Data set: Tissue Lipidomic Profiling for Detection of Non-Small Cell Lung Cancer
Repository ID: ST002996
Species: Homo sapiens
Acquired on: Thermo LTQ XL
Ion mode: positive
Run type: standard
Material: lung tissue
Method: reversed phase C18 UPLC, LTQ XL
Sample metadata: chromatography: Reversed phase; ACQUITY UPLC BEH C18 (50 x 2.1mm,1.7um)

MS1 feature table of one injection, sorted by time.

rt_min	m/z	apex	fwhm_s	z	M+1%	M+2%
8.06	429.392	1.9e3	17	-	-	-
8.06	161.106	1.7e3	34	-	-	-
8.10	324.219	4.0e3	41	-	-	-
8.10	171.150	3.8e3	29	-	-	-
8.10	401.370	2.5e3	140	-	-	-
8.10	241.773	2.1e3	10	-	-	-
8.10	117.101	2.1e3	43	-	-	-
8.10	70.785	1.5e3	108	-	-	-
8.10	330.261	1.2e3	26	-	-	-
8.10	169.125	1.1e3	19	-	-	-
8.14	114.090	4.5e3	171	-	-	-
8.14	413.263	2.6e3	195	-	-	-
8.14	384.358	2.2e3	99	-	-	-
8.14	383.396	2.1e3	92	-	-	-
8.14	141.101	2.0e3	202	-	-	-
8.14	1229.976	2.0e3	14	-	-	-
8.14	199.303	1.9e3	60	-	-	-
8.14	197.300	1.6e3	41	-	-	-
8.18	197.382	8.1e3	14	-	-	-
8.18	273.488	5.5e3	38	-	-	-
8.18	199.294	4.5e3	53	-	-	-
8.18	429.816	3.4e3	10	-	-	-
8.18	177.101	2.1e3	96	-	-	-
8.18	197.462	1.8e3	17	-	-	-
8.18	69.636	1.7e3	74	-	-	-
8.18	315.784	1.6e3	10	-	-	-
8.18	681.478	1.5e3	14	-	-	-
8.18	192.137	1.2e3	33	-	-	-
8.22	268.074	3.5e3	103	-	-	-
8.22	191.033	1.4e3	24	-	-	-
8.22	190.123	1.2e3	17	-	-	-
8.22	68.770	1.2e3	21	-	-	-
8.26	568.560	1.0e4	17	1	44	-
8.26	274.275	3.8e3	29	-	-	-
8.26	54.011	1.4e3	41	-	-	-
8.26	54.007	1.1e3	26	-	-	-
8.30	370.292	1.8e3	67	-	-	-
8.30	184.170	1.7e3	77	-	-	-
8.30	238.048	1.4e3	19	-	-	-
8.30	204.122	1.3e3	22	-	-	-
8.34	568.569	5.6e3	17	-	-	-
8.34	199.294	4.3e3	19	-	-	-
8.34	205.086	2.3e3	14	-	-	-
8.34	429.391	2.3e3	26	-	-	-
8.34	180.081	1.5e3	19	-	-	-
8.34	188.126	1.4e3	26	-	-	-
8.34	338.333	1.4e3	12	-	-	-
8.34	199.373	8.6e2	24	-	-	-
8.38	103.094	9.9e3	96	-	-	-
8.38	280.164	3.9e3	26	-	-	-
8.38	172.133	2.3e3	43	-	-	-
8.38	174.128	1.5e3	14	-	-	-
8.38	252.143	1.1e3	19	-	-	-
8.38	371.324	1.1e3	17	-	-	-
8.42	144.981	5.8e3	123	-	-	-
8.42	142.937	1.9e3	96	-	-	-
8.42	125.106	1.4e3	39	-	-	-
8.42	216.160	1.1e3	14	-	-	-
8.46	167.013	2.1e3	17	-	-	-
8.46	158.095	1.6e3	19	-	-	-
8.46	137.070	1.4e3	27	-	-	-
8.46	197.026	1.3e3	19	-	-	-
8.46	290.267	1.1e3	22	-	-	-
8.46	412.376	1.1e3	17	-	-	-
8.50	797.156	3.3e3	27	-	-	-
8.50	157.132	1.8e3	82	-	-	-
8.50	54.008	1.3e3	14	-	-	-
8.54	86.095	4.8e3	34	-	-	-
8.54	137.046	1.2e3	34	-	-	-
8.54	54.004	1.1e3	34	-	-	-
8.58	288.920	2.2e3	12	-	-	-
8.58	186.147	1.8e3	101	-	-	-
8.58	120.044	1.7e3	24	-	-	-
8.58	97.075	1.7e3	24	-	-	-
8.58	60.445	1.4e3	41	-	-	-
8.62	74.059	7.8e3	19	-	-	-
8.62	163.122	5.7e3	22	-	-	-
8.62	161.070	3.3e3	17	-	-	-
8.62	158.964	3.1e3	12	-	-	-
8.62	279.164	1.6e3	67	-	-	-
8.62	113.070	1.0e3	22	-	-	-
8.66	708.506	8.4e3	19	1	57	-
8.66	429.822	3.1e3	36	-	-	-
8.66	338.329	2.3e3	22	-	-	-
8.66	315.789	1.8e3	31	-	-	-
8.66	120.039	1.1e3	17	-	-	-
8.66	279.092	1.1e3	19	-	-	-
8.70	680.473	5.3e3	19	1	46	-
8.70	241.777	1.8e3	51	-	-	-
8.74	188.127	2.0e3	87	-	-	-
8.78	328.286	6.9e3	41	-	-	-
8.78	324.219	3.7e3	22	-	-	-
8.78	237.092	3.1e3	80	-	-	-
8.78	680.483	2.9e3	27	-	-	-
8.82	199.288	5.1e3	22	-	-	-
8.82	171.150	4.5e3	10	-	-	-
8.82	168.124	3.7e3	24	-	-	-
8.82	102.092	3.5e3	34	-	-	-
8.82	167.013	3.3e3	24	-	-	-
8.82	457.437	2.2e3	41	-	-	-
